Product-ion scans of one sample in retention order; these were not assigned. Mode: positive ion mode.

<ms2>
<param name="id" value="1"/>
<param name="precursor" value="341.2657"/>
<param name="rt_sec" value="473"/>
<m_z>341.265</m_z>
<int>1.00</int>
</ms2>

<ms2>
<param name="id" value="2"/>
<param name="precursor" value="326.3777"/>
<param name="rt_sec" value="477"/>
<m_z>186.222 326.378</m_z>
<int>0.25 1.00</int>
</ms2>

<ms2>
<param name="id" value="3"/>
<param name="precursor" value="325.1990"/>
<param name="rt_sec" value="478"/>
<m_z>184.211 186.221 265.111 325.198</m_z>
<int>0.26 0.94 0.19 1.00</int>
</ms2>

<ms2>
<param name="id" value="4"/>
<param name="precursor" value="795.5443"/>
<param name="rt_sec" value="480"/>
<m_z>343.218 795.543</m_z>
<int>0.02 1.00</int>
</ms2>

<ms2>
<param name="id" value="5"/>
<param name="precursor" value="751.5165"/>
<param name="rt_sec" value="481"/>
<m_z>80.949 751.519</m_z>
<int>0.01 1.00</int>
</ms2>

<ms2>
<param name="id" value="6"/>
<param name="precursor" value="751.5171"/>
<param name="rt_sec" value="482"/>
<m_z>343.222 751.518</m_z>
<int>0.01 1.00</int>
</ms2>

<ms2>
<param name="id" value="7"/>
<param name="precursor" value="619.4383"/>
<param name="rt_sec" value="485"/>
<m_z>269.938 289.943 329.957 331.955 333.951 351.960 353.956 393.971 413.978 415.974 455.989 457.984 475.995 477.989 540.007 541.010 558.017 619.440</m_z>
<int>0.05 0.05 0.06 0.12 0.04 0.07 0.04 0.23 0.14 0.13 0.22 0.07 0.22 0.40 1.00 0.07 0.33 0.89</int>
</ms2>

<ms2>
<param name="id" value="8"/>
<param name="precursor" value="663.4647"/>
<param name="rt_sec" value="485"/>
<m_z>200.857 663.467</m_z>
<int>0.02 1.00</int>
</ms2>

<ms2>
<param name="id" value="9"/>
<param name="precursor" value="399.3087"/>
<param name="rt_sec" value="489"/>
<m_z>311.300 399.309</m_z>
<int>0.15 1.00</int>
</ms2>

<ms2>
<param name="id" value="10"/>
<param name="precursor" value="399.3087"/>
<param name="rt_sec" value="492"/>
<m_z>123.040 197.081 209.078 231.075 283.262 311.296 312.299 343.225 399.308</m_z>
<int>0.04 0.04 0.05 0.04 0.07 1.00 0.26 0.06 0.81</int>
</ms2>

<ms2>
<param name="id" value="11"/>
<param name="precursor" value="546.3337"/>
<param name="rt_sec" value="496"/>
<m_z>263.047 319.110 375.174 376.179 393.179 431.236 432.236 453.207 487.296 488.294 509.280 510.273 511.339</m_z>
<int>0.09 0.44 1.00 0.21 0.06 0.37 0.06 0.05 0.16 0.06 0.31 0.05 0.08</int>
</ms2>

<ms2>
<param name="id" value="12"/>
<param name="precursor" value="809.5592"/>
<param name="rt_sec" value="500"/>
<m_z>343.222 809.561</m_z>
<int>0.04 1.00</int>
</ms2>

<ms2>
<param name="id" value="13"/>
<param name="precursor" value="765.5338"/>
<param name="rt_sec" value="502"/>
<m_z>343.222 531.259 532.261 765.533</m_z>
<int>0.02 0.02 0.03 1.00</int>
</ms2>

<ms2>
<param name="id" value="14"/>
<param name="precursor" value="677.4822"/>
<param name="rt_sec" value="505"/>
<m_z>675.412 677.481</m_z>
<int>0.01 1.00</int>
</ms2>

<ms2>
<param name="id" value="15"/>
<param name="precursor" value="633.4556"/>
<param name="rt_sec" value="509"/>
<m_z>353.268 519.259 520.266 631.464 633.452</m_z>
<int>0.05 0.10 0.08 0.06 1.00</int>
</ms2>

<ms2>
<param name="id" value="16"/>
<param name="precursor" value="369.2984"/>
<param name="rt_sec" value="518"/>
<m_z>80.949 124.084 369.298</m_z>
<int>0.06 0.03 1.00</int>
</ms2>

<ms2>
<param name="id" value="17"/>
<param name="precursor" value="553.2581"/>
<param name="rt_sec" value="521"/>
<m_z>298.348 419.185 471.366 550.629 551.633 553.256</m_z>
<int>0.09 0.06 0.10 1.00 0.58 0.89</int>
</ms2>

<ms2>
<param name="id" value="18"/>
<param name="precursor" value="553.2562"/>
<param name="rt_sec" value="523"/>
<m_z>298.350 419.182 471.371 550.630 551.632 553.256</m_z>
<int>0.04 0.04 0.03 1.00 0.45 0.70</int>
</ms2>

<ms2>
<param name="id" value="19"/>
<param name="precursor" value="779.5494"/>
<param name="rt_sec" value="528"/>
<m_z>254.828 255.122 256.820 265.148 579.456 779.550</m_z>
<int>0.04 0.03 0.05 0.03 0.03 1.00</int>
</ms2>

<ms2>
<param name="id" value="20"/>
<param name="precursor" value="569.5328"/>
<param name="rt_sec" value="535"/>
<m_z>99.064 113.080 117.037 123.042 131.090 197.080 237.109 295.280 311.302 313.294 317.250 318.258 331.301 551.521 552.521 553.515 567.347 569.533</m_z>
<int>0.04 0.03 0.04 0.02 0.03 0.02 0.02 0.02 0.02 0.04 0.11 0.02 0.03 0.14 0.04 0.02 0.02 1.00</int>
</ms2>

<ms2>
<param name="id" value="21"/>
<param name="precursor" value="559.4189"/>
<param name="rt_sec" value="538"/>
<m_z>196.867 198.863 223.067 301.058 357.072 358.069 559.418</m_z>
<int>0.05 0.08 0.06 0.06 0.06 0.05 1.00</int>
</ms2>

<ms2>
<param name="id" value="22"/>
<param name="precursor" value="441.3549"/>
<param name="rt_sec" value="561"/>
<m_z>80.948 177.089 441.356</m_z>
<int>0.10 0.04 1.00</int>
</ms2>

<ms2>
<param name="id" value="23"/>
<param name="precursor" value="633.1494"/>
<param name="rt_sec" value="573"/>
<m_z>223.064 224.066 225.059 266.998 281.055 283.048 285.008 287.009 299.067 300.063 301.059 355.069 356.067 357.069 358.068 361.028 373.100 633.150</m_z>
<int>0.04 0.02 0.03 0.03 0.02 0.02 0.02 0.02 0.03 0.03 0.03 0.03 0.05 0.10 0.04 0.03 0.02 1.00</int>
</ms2>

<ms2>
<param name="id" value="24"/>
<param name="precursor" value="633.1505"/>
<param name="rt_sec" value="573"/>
<m_z>223.063 224.061 225.056 268.995 282.054 285.010 286.010 287.009 299.065 300.065 301.059 355.070 356.071 357.069 358.068 359.024 361.025 633.150</m_z>
<int>0.05 0.02 0.04 0.03 0.03 0.02 0.02 0.03 0.04 0.02 0.04 0.06 0.05 0.09 0.03 0.02 0.03 1.00</int>
</ms2>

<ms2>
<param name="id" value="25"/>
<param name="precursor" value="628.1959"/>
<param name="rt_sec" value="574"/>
<m_z>223.064 224.062 225.045 267.000 281.053 285.009 286.010 299.062 300.059 301.058 342.024 355.070 356.069 357.065 359.028 371.101 372.100 429.088</m_z>
<int>0.46 0.09 0.17 0.20 0.23 0.24 0.12 0.34 0.09 0.06 0.06 1.00 0.36 0.18 0.17 0.16 0.06 0.07</int>
</ms2>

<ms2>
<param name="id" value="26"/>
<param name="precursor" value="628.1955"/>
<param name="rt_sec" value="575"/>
<m_z>73.046 80.949 207.031 223.063 224.066 225.047 266.997 268.009 281.052 285.009 299.062 300.066 341.015 355.069 356.069 357.070 359.027 371.102</m_z>
<int>0.12 0.10 0.16 0.57 0.10 0.24 0.18 0.11 0.16 0.31 0.38 0.15 0.12 1.00 0.34 0.28 0.36 0.36</int>
</ms2>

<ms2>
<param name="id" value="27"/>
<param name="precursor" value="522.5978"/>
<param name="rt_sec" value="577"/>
<m_z>123.040 522.597</m_z>
<int>0.04 1.00</int>
</ms2>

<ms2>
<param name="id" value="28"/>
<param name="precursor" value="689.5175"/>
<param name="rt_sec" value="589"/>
<m_z>242.843 687.510 689.515</m_z>
<int>0.05 0.05 1.00</int>
</ms2>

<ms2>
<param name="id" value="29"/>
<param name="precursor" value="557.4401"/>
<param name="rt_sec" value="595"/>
<m_z>123.043 123.082 184.886 281.263 284.819 295.114 369.187 557.440</m_z>
<int>0.07 0.03 0.03 0.04 0.04 0.03 0.05 1.00</int>
</ms2>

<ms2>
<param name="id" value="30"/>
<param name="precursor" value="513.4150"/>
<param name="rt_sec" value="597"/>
<m_z>123.041 184.888 237.108 283.259 513.412</m_z>
<int>0.08 0.10 0.04 0.08 1.00</int>
</ms2>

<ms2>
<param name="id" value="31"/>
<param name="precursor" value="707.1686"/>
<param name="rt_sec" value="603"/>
<m_z>149.046 223.064 282.052 283.048 285.008 286.009 287.009 299.066 341.017 355.070 356.071 357.067 358.064 359.029 360.035 361.025 373.097 707.167</m_z>
<int>0.02 0.03 0.02 0.02 0.03 0.02 0.02 0.02 0.02 0.05 0.06 0.07 0.02 0.03 0.02 0.04 0.02 1.00</int>
</ms2>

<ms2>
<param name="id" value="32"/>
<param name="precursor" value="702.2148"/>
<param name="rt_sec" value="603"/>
<m_z>223.064 225.045 266.996 281.053 285.010 297.082 299.061 300.065 341.020 355.069 356.070 357.068 359.029 360.030 371.103 372.102 429.090 430.090</m_z>
<int>0.39 0.18 0.11 0.18 0.24 0.15 0.42 0.14 0.19 1.00 0.31 0.18 0.37 0.13 0.19 0.10 0.26 0.09</int>
</ms2>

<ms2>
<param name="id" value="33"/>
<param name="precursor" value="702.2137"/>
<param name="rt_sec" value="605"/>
<m_z>73.048 223.063 225.044 266.999 281.053 285.008 299.061 300.061 341.017 342.013 355.070 356.070 357.070 359.030 360.031 371.104 372.099 429.087</m_z>
<int>0.22 0.54 0.16 0.14 0.20 0.25 0.47 0.15 0.20 0.13 1.00 0.32 0.27 0.44 0.20 0.26 0.21 0.16</int>
</ms2>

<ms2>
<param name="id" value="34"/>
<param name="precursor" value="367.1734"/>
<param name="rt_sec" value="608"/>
<m_z>60.082 80.949 183.063 184.889 223.096 284.294 365.197</m_z>
<int>0.17 0.19 0.17 0.16 0.24 1.00 0.20</int>
</ms2>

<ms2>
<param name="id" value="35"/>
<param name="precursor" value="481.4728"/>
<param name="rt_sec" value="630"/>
<m_z>111.117 123.040 179.104 181.081 221.114 225.233 226.216 227.220 237.111 243.241 244.244 281.293 282.280 283.286 299.309 310.307 479.256 481.473</m_z>
<int>0.06 0.07 0.05 0.06 0.06 0.07 0.76 0.16 0.07 0.19 0.06 0.11 1.00 0.14 0.12 0.06 0.06 0.06</int>
</ms2>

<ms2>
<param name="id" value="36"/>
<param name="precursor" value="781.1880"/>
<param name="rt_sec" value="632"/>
<m_z>223.065 225.050 281.054 285.012 299.065 300.068 343.016 355.070 356.073 357.067 358.064 359.027 360.032 361.028 371.102 372.106 373.097 781.187</m_z>
<int>0.03 0.03 0.02 0.03 0.05 0.02 0.02 0.07 0.06 0.08 0.03 0.03 0.03 0.03 0.03 0.02 0.03 1.00</int>
</ms2>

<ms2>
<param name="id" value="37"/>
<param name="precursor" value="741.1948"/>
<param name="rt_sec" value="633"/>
<m_z>147.065 149.044 167.055 221.083 225.044 239.095 281.052 282.053 285.012 299.061 300.062 301.059 341.016 344.980 355.070 359.028 360.028 415.033</m_z>
<int>0.14 0.29 0.18 0.14 0.17 0.25 0.42 0.12 0.12 1.00 0.21 0.17 0.21 0.13 0.26 0.45 0.18 0.24</int>
</ms2>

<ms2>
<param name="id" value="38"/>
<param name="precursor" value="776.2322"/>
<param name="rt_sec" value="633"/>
<m_z>223.065 281.050 285.010 297.083 299.061 300.060 341.018 342.018 355.069 356.071 357.071 359.030 360.031 371.097 372.103 429.089 430.091 431.092</m_z>
<int>0.39 0.21 0.23 0.12 0.37 0.10 0.14 0.10 1.00 0.45 0.18 0.18 0.14 0.28 0.18 0.32 0.11 0.09</int>
</ms2>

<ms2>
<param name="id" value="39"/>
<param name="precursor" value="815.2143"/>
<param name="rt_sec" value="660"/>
<m_z>147.067 149.044 221.084 225.042 239.094 240.099 267.000 281.052 282.049 285.009 299.061 300.063 301.056 341.019 355.070 356.072 357.071 359.029</m_z>
<int>0.19 0.17 0.16 0.17 0.44 0.11 0.13 0.34 0.14 0.13 0.50 0.12 0.12 0.15 1.00 0.30 0.25 0.36</int>
</ms2>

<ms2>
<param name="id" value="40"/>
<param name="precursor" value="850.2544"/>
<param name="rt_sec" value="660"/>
<m_z>149.043 223.064 266.999 281.051 285.010 299.060 341.020 355.071 356.071 357.069 359.027 360.028 371.101 372.101 373.100 429.091 430.084 445.120</m_z>
<int>0.09 0.29 0.13 0.21 0.18 0.32 0.21 1.00 0.40 0.18 0.35 0.11 0.47 0.11 0.10 0.28 0.08 0.12</int>
</ms2>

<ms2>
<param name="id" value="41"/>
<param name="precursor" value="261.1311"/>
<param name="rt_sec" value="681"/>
<m_z>115.965 192.874 194.867 202.871 210.881 220.867 261.132</m_z>
<int>0.07 0.15 0.04 0.05 0.11 0.06 1.00</int>
</ms2>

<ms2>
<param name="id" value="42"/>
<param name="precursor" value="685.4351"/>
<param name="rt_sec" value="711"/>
<m_z>683.593 685.436</m_z>
<int>0.01 1.00</int>
</ms2>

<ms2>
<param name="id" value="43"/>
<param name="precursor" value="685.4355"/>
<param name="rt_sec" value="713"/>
<m_z>685.435</m_z>
<int>1.00</int>
</ms2>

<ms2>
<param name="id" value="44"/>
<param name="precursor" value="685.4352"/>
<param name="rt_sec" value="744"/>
<m_z>123.043 137.056 165.087 181.084 195.099 205.045 209.081 267.118 271.115 281.133 283.121 329.153 367.175 367.209 381.189 683.439 683.629 685.434</m_z>
<int>0.09 0.06 0.05 0.05 0.07 0.06 0.06 0.06 0.04 0.04 0.04 0.05 0.04 0.06 0.06 0.08 0.07 1.00</int>
</ms2>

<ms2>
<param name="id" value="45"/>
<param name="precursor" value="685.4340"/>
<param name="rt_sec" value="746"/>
<m_z>123.040 158.963 177.090 181.086 197.074 209.081 237.116 251.129 255.123 267.120 283.111 293.140 295.156 307.148 323.149 683.291 683.434 685.436</m_z>
<int>0.07 0.04 0.04 0.07 0.04 0.06 0.04 0.04 0.07 0.05 0.04 0.05 0.04 0.04 0.04 0.06 0.07 1.00</int>
</ms2>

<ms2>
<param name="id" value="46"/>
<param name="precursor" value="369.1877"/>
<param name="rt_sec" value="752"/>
<m_z>123.041 137.057 163.073 177.086 179.072 179.103 181.083 183.064 197.079 209.077 221.113 223.095 237.109 253.138 255.122 295.156 367.176 369.187</m_z>
<int>1.00 0.75 0.30 0.38 0.42 0.55 0.39 0.82 0.40 0.37 0.52 0.45 0.50 0.30 0.32 0.32 0.32 0.30</int>
</ms2>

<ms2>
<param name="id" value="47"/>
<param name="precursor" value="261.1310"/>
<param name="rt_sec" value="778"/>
<m_z>115.964 162.094 189.091 259.114 261.130</m_z>
<int>0.04 0.03 0.03 0.07 1.00</int>
</ms2>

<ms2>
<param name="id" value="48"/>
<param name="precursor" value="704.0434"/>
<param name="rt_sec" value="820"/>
<m_z>602.023 603.033 644.013 645.011</m_z>
<int>0.10 0.05 1.00 0.20</int>
</ms2>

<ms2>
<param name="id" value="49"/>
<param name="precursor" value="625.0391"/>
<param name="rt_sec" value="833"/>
<m_z>477.989 540.006 558.018 622.029 623.032</m_z>
<int>0.05 0.12 0.04 1.00 0.17</int>
</ms2>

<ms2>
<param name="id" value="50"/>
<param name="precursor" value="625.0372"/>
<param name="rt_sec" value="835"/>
<m_z>477.990 540.006 558.016 622.029 623.032</m_z>
<int>0.04 0.11 0.03 1.00 0.17</int>
</ms2>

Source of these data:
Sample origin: Homo sapiens
MS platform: maXis
Preparation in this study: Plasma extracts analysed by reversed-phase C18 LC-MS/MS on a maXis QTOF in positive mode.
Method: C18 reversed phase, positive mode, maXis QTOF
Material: blood plasma
Project: ONR - Human-Plasma - QTOF
Repository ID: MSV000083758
